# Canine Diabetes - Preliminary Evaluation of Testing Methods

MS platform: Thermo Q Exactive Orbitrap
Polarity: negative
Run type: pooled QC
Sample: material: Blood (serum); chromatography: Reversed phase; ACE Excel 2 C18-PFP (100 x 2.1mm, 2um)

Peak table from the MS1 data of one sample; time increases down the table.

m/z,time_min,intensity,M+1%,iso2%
173.1182,10.20,1.3e5,-,-
333.2070,10.22,2.0e5,24,-
227.1288,10.22,1.7e5,14,-
231.0332,10.22,1.7e5,-,-
175.9594,10.22,1.6e5,-,-
347.2437,10.24,2.0e5,21,-
257.1394,10.24,1.8e5,13,-
613.3589,10.24,2.3e5,32,7
178.9489,10.24,1.1e5,-,-
92.0249,10.25,1.4e5,-,-
345.1552,10.25,3.1e5,18,-
464.3014,10.25,1.0e5,29,-
313.1655,10.25,9.8e4,21,-
213.1132,10.26,4.6e5,12,-
327.1424,10.27,1.6e5,16,-
138.0197,10.28,3.2e5,6,-
304.9138,10.28,1.0e5,-,-
310.9309,10.28,9.3e4,-,-
319.1297,10.29,1.5e5,19,5
225.1131,10.30,2.7e5,14,-
185.1182,10.31,2.5e5,10,-
528.2630,10.31,1.3e5,30,-
417.2130,10.32,2.1e5,21,-
345.2278,10.32,1.0e5,19,-
183.1025,10.33,2.2e5,10,-
93.0075,10.33,1.2e5,-,-
177.0556,10.33,2.2e5,10,-
455.1559,10.33,1.8e5,21,-
327.1424,10.33,1.6e5,15,-
92.0250,10.34,1.7e5,-,-
102.9566,10.34,4.4e5,-,-
104.9537,10.34,1.6e5,-,-
187.1339,10.35,5.3e5,11,-
303.1811,10.36,4.3e5,16,3
227.0383,10.37,4.4e5,11,5
119.9470,10.37,1.2e5,-,-
173.1182,10.37,1.8e5,11,-
399.1633,10.37,9.5e4,21,-
367.1366,10.37,2.6e5,19,-
287.1499,10.37,1.3e5,16,-
93.0075,10.37,1.2e5,-,-
464.3015,10.38,1.4e5,32,-
375.1670,10.38,4.7e5,19,3
449.2756,10.38,1.4e5,22,-
193.0868,10.39,1.4e5,13,-
197.9631,10.39,9.1e4,-,-
129.9758,10.40,1.5e5,-,-
143.1076,10.40,9.3e4,-,-
511.2907,10.42,6.2e5,29,6
211.0977,10.42,1.3e5,10,-
352.0858,10.43,1.9e5,-,-
187.1341,10.43,1.0e5,-,-
453.2470,10.43,5.9e5,29,-
160.8420,10.43,5.4e5,-,-
162.8392,10.43,5.0e5,-,-
475.2284,10.43,2.6e5,21,-
197.1182,10.43,2.5e5,-,-
367.0685,10.43,1.9e5,17,-
164.8362,10.43,1.8e5,-,-
313.1055,10.43,1.7e5,-,-
491.1941,10.43,1.6e5,22,-
289.0529,10.43,1.3e5,-,-
381.1890,10.43,1.1e5,15,-
251.1052,10.44,5.3e5,14,34
305.0979,10.44,4.4e5,-,-
469.2115,10.44,2.7e5,23,-
273.0876,10.44,2.4e5,16,38
315.0537,10.44,1.9e5,23,37
305.0245,10.44,1.4e5,-,-
295.0686,10.44,1.1e5,-,-
223.0972,10.44,5.9e5,13,-
248.1287,10.44,4.6e5,14,-
199.0973,10.44,2.9e5,13,-
215.4587,10.44,9.7e4,-,-
225.0761,10.44,1.2e5,-,-
532.2888,10.46,1.3e5,43,-
449.2755,10.46,6.2e5,23,6
439.2466,10.46,2.5e5,21,33
165.0919,10.46,1.8e5,12,-
287.1500,10.47,5.9e5,17,-
273.1341,10.47,1.5e5,19,-
357.0867,10.47,1.0e5,20,-
297.0409,10.47,9.2e4,16,-
295.1161,10.47,2.5e5,14,-
371.1894,10.48,1.8e5,23,8
253.1080,10.49,3.0e5,17,-
171.1027,10.50,2.3e5,13,-
259.1548,10.50,1.9e5,14,-
627.3748,10.51,1.0e5,33,-
239.1288,10.51,4.0e5,15,-
329.2331,10.53,1.7e5,21,-
93.0075,10.53,1.2e5,-,-
204.0664,10.53,2.1e5,12,-
287.1394,10.53,1.3e5,18,-
271.1549,10.54,7.3e5,16,2
181.0870,10.54,5.5e5,11,-
624.3386,10.54,1.0e5,35,10
168.0302,10.55,7.1e5,7,-
173.1182,10.55,2.7e5,10,-
310.1635,10.55,2.0e5,18,-
299.1499,10.55,1.3e5,17,-
102.9566,10.56,4.6e5,-,-
185.1182,10.58,1.2e5,14,-
449.2756,10.59,5.3e5,26,4
439.2467,10.59,2.0e5,27,34
183.1025,10.59,1.9e5,12,-
236.1290,10.59,1.4e5,-,-
624.3387,10.60,1.3e5,37,10
241.1444,10.60,2.2e5,16,-
359.2064,10.60,1.0e5,20,-
339.1422,10.60,9.8e4,17,-
287.1499,10.61,3.5e5,15,-
93.0075,10.61,1.2e5,-,-
157.0870,10.63,1.9e5,-,-
93.0075,10.63,1.2e5,-,-
431.2284,10.63,2.1e5,28,-
345.1552,10.63,1.7e5,18,-
169.0870,10.63,1.4e5,11,-
516.2940,10.63,9.4e4,32,8
104.9537,10.65,1.6e5,-,-
236.1290,10.65,1.6e5,14,-
259.1912,10.65,9.9e4,16,-
199.0975,10.66,2.5e5,10,-
381.1527,10.66,1.6e5,19,-
146.9660,10.66,1.1e5,-,-
498.2894,10.66,4.0e5,31,9
257.1123,10.67,1.3e5,17,-
287.1500,10.67,9.7e4,14,-
140.9862,10.67,1.5e5,-,-
254.0934,10.68,6.2e5,15,-
182.1185,10.69,2.4e5,11,-
192.9285,10.69,1.5e5,-,-
92.0249,10.69,1.8e5,-,-
248.9603,10.69,1.7e5,-,-
146.9234,10.69,1.6e5,-,-
237.1136,10.70,1.1e5,14,-
239.1291,10.70,2.3e5,-,-
425.1785,10.70,1.3e5,-,-
471.1162,10.71,1.4e5,-,-
71.0488,10.71,1.6e5,-,-
241.0542,10.71,3.2e5,-,-
393.0995,10.71,1.3e5,-,-
637.3184,10.72,2.7e5,30,-
126.8809,10.72,1.7e5,-,-
272.6997,10.72,1.6e5,-,-
410.1489,10.72,1.2e5,-,-
477.1319,10.72,1.0e5,-,-
160.8421,10.72,5.4e5,-,-
125.0971,10.72,5.1e5,7,-
162.8391,10.72,4.8e5,-,-
631.3002,10.72,3.5e5,35,-
172.8675,10.72,2.6e5,-,-
363.0661,10.72,2.5e5,14,39
187.0977,10.72,2.3e5,-,-
399.0441,10.72,1.7e5,-,-
71.0492,10.72,1.6e5,-,-
401.0396,10.72,1.3e5,-,-
431.2280,10.72,5.8e5,23,-
170.8707,10.72,3.3e5,-,-
373.0945,10.72,3.1e5,15,-
317.1763,10.72,2.4e5,-,-
371.1467,10.72,2.1e5,-,-
80.9744,10.72,2.0e5,-,-
164.8360,10.72,1.6e5,-,-
601.2672,10.72,1.2e5,-,-
227.1288,10.73,4.6e5,13,-
129.9758,10.73,2.3e5,-,-
399.1153,10.73,1.6e5,-,-
128.8780,10.73,1.1e5,-,-
409.1451,10.73,6.3e5,-,-
381.1524,10.73,4.6e5,22,-
271.1551,10.73,3.7e5,13,-
358.1488,10.73,2.0e5,-,-
404.1323,10.73,2.0e5,-,-
297.1706,10.73,1.0e5,-,-
225.1493,10.74,1.9e5,-,-
187.1337,10.74,1.8e5,10,-
465.2492,10.75,3.3e5,29,-
222.1135,10.76,4.8e5,12,-
287.1498,10.76,4.5e5,16,-
166.9243,10.76,1.4e5,-,-
499.2914,10.77,3.5e5,27,6
119.9470,10.77,1.4e5,-,-
104.9537,10.77,1.5e5,-,-
175.9594,10.77,1.4e5,-,-
164.9272,10.78,4.4e5,3,-
371.1891,10.78,2.5e5,-,-
329.1969,10.78,1.4e5,20,-
421.0596,10.78,1.5e5,-,-
242.9433,10.79,4.2e5,-,-
199.0975,10.79,2.0e5,11,-
197.9631,10.80,9.5e4,-,-
498.2892,10.81,2.9e5,-,-
245.0817,10.81,1.8e5,14,-
178.9489,10.81,1.0e5,-,-
146.9610,10.81,1.5e5,-,-
185.0008,10.81,1.2e5,-,-
341.1581,10.82,3.5e5,16,-
93.0075,10.82,1.2e5,-,-
425.1172,10.82,1.1e5,-,-
309.1474,10.82,1.0e5,16,36
155.0714,10.82,9.7e4,-,-
435.1457,10.82,7.6e5,-,-
465.2492,10.82,5.2e5,27,5
497.1162,10.82,1.3e5,26,-
503.1333,10.83,9.5e4,-,-
497.2758,10.83,1.4e5,-,-
436.1493,10.84,1.8e5,-,-
169.0870,10.84,1.2e5,12,-
241.1445,10.84,1.2e5,13,-
417.2130,10.84,1.1e5,24,-
301.1655,10.85,5.3e5,20,-
381.1527,10.86,4.5e5,19,4
106.0409,10.86,3.9e5,-,-
109.0406,10.86,1.2e5,-,-
204.0664,10.86,3.3e5,11,-
229.1444,10.86,2.7e5,-,-
620.2868,10.86,1.2e5,44,-
88.9876,10.87,1.1e5,-,-
333.1453,10.87,2.8e5,22,-
229.0621,10.87,1.3e5,-,-
328.1158,10.87,1.0e5,-,-
403.1971,10.87,9.7e4,-,-
360.0977,10.87,5.2e5,20,-
303.1347,10.87,2.5e5,17,-
341.1580,10.87,1.5e5,23,-
288.0983,10.88,6.7e5,14,35
461.2868,10.88,6.5e5,25,5
276.1449,10.88,5.7e5,15,-
315.1174,10.88,3.7e5,-,-
251.1285,10.88,2.8e5,18,-
157.0640,10.88,2.3e5,-,-
326.1275,10.88,2.0e5,16,-
266.1164,10.88,1.9e5,-,-
84.0811,10.88,1.6e5,-,-
551.2556,10.88,1.1e5,33,-
376.0694,10.88,1.1e5,-,-
504.3183,10.88,9.7e4,-,-
366.1142,10.88,5.0e5,-,-
428.0846,10.88,1.1e5,-,-
316.1193,10.89,1.0e5,18,-
187.1339,10.90,1.9e5,11,-
140.9862,10.92,1.7e5,-,-
331.1760,10.92,1.5e5,18,-
93.0075,10.93,1.2e5,-,-
556.3253,10.95,4.7e5,28,6
180.9730,10.95,4.0e5,-,-
397.2221,10.95,2.6e5,24,-
365.2099,10.95,1.9e5,19,31
248.9603,10.95,1.6e5,-,-
495.2961,10.96,1.1e5,38,-
443.1558,10.96,1.3e5,26,-
199.0975,10.97,3.4e5,12,-
92.0250,10.97,2.0e5,-,-
313.1656,10.97,1.4e5,18,-
301.1655,10.97,1.1e5,-,-
493.2444,10.97,1.8e5,27,6
445.2442,10.98,1.8e5,26,-
251.1263,10.99,3.8e5,14,-
197.9631,10.99,1.0e5,-,-
397.2044,11.00,7.0e5,25,6
395.1686,11.00,2.2e5,20,-
119.9470,11.00,1.5e5,-,-
309.1013,11.00,1.4e5,-,-
93.0074,11.00,1.1e5,-,-
431.2282,11.00,9.2e4,26,-
261.0742,11.01,3.2e5,16,-
195.1026,11.01,2.2e5,11,-
323.0446,11.01,2.0e5,15,-
297.0510,11.01,1.4e5,14,26
307.0798,11.01,6.6e5,15,-
155.0714,11.01,1.8e5,-,-
329.0616,11.01,1.5e5,17,-
446.2911,11.02,5.7e5,28,7
539.2496,11.02,1.6e5,32,9
183.0046,11.02,2.0e5,-,-
301.1655,11.02,1.1e5,18,-
437.1614,11.04,3.9e5,24,-
187.1338,11.05,1.1e5,10,-
450.2790,11.06,9.2e4,-,-
528.2633,11.06,1.6e5,-,-
397.2219,11.07,4.0e5,22,-
365.2098,11.07,2.2e5,21,27
439.2468,11.07,1.8e5,26,38
341.1967,11.07,4.4e5,20,-
331.1762,11.07,1.5e5,17,-
173.1182,11.07,1.3e5,13,-
93.0075,11.08,1.1e5,-,-
309.1319,11.08,1.1e5,17,-
449.2755,11.08,3.7e5,-,-
201.1495,11.09,2.4e5,13,-
395.1683,11.09,3.1e5,21,-
199.1338,11.09,9.8e4,13,-
285.1706,11.10,1.5e5,19,-
179.0713,11.11,2.3e5,-,-
180.0796,11.11,1.0e5,-,-
265.1444,11.12,3.1e5,15,-
253.1444,11.12,1.6e5,14,-
146.9660,11.12,1.4e5,-,-
239.1288,11.12,1.1e5,17,-
381.1551,11.13,2.4e5,-,-
190.0509,11.14,1.5e5,12,-
307.1298,11.14,3.9e5,16,-
427.2158,11.14,1.7e5,28,11
191.0713,11.15,1.8e5,12,-
453.2858,11.15,1.7e5,26,-
407.2797,11.15,1.1e5,28,-
239.0595,11.16,2.2e5,-,-
102.9566,11.17,4.5e5,-,-
232.9853,11.17,1.1e5,-,-
288.1451,11.18,3.7e5,14,3
462.1771,11.18,1.0e5,27,-
214.0720,11.18,1.8e5,9,-
417.2128,11.18,1.5e5,25,-
83.0246,11.20,4.6e5,3,-
112.9986,11.20,1.6e5,-,-
211.1339,11.20,1.2e5,13,-
88.9877,11.20,1.1e5,-,-
106.0409,11.21,6.5e5,7,-
107.0360,11.21,9.4e4,-,-
122.0361,11.21,9.4e4,-,-
125.0972,11.21,9.3e4,9,-
145.0516,11.21,9.2e4,-,-
104.9537,11.21,1.6e5,-,-
237.0743,11.21,1.1e5,13,-
185.1182,11.22,6.0e5,12,-
92.0250,11.23,2.8e5,-,-
355.1736,11.24,2.3e5,19,-
437.0545,11.25,1.2e5,-,-
315.1812,11.26,5.4e5,18,-
253.1444,11.27,4.1e5,16,-
227.1288,11.28,4.2e5,13,-
395.1682,11.29,1.7e5,19,-
251.1288,11.29,1.3e5,15,-
288.1452,11.29,3.6e5,13,-
171.0664,11.29,1.6e5,7,-
359.2074,11.29,1.2e5,20,-
106.0409,11.30,6.3e5,-,-
214.0721,11.30,2.4e5,9,-
290.1973,11.30,1.4e5,-,-
130.0411,11.30,1.1e5,-,-
122.0362,11.30,1.1e5,-,-
120.0568,11.30,9.3e4,-,-
516.2941,11.30,1.8e5,32,7
255.1214,11.31,1.1e5,12,-
196.1342,11.33,2.8e5,13,-
188.9515,11.33,1.5e5,8,64
481.2419,11.34,2.1e5,24,5
287.1863,11.34,5.9e5,16,2
129.9758,11.35,2.0e5,-,-
93.0075,11.35,1.2e5,-,-
146.9234,11.37,2.9e5,-,-
192.9286,11.37,2.8e5,-,-
148.9188,11.37,1.2e5,-,-
100.9607,11.38,1.0e5,-,-
409.1842,11.38,3.5e5,22,-
194.9242,11.38,1.1e5,-,-
329.2330,11.39,2.7e5,18,-
287.1861,11.40,5.5e5,15,-
231.9315,11.40,9.3e4,-,-
327.1807,11.40,3.0e5,22,-
349.1020,11.40,2.3e5,-,-
400.0986,11.41,3.8e5,18,-
462.0695,11.41,1.0e5,-,-
221.0820,11.41,5.2e5,-,-
366.0491,11.41,1.0e5,-,-
394.0819,11.41,5.4e5,21,-
345.1908,11.41,1.5e5,-,-
410.0535,11.41,1.4e5,-,-
619.2238,11.41,1.3e5,60,-
109.0407,11.42,1.7e5,-,-
360.1110,11.42,1.5e5,-,-
107.0361,11.42,1.2e5,-,-
838.3520,11.42,2.8e5,33,-
613.2075,11.42,1.6e5,47,-
190.3245,11.42,1.4e5,-,-
91.0547,11.42,6.1e5,5,-
310.1295,11.42,4.7e5,19,-
162.8390,11.42,4.0e5,-,-
362.0998,11.42,2.7e5,-,-
391.9930,11.42,1.4e5,-,-
832.3321,11.42,1.2e5,48,-
389.9960,11.43,1.9e5,-,-
98.9955,11.43,1.1e5,-,-
877.3611,11.43,1.3e5,50,-
118.0660,11.43,9.7e4,-,-
315.1804,11.43,2.4e5,27,-
916.3704,11.44,1.2e5,30,-
160.8421,11.44,4.1e5,-,-
459.2591,11.44,2.5e5,41,-
143.0696,11.44,1.1e5,-,-
429.0067,11.45,1.9e5,-,-
431.0045,11.45,1.2e5,-,-
107.0361,11.45,2.6e5,-,-
401.1111,11.45,2.5e5,24,-
109.0406,11.45,2.3e5,-,-
145.0516,11.45,2.1e5,-,-
163.0627,11.45,2.1e5,-,-
130.0411,11.45,1.8e5,-,-
122.0361,11.45,1.7e5,-,-
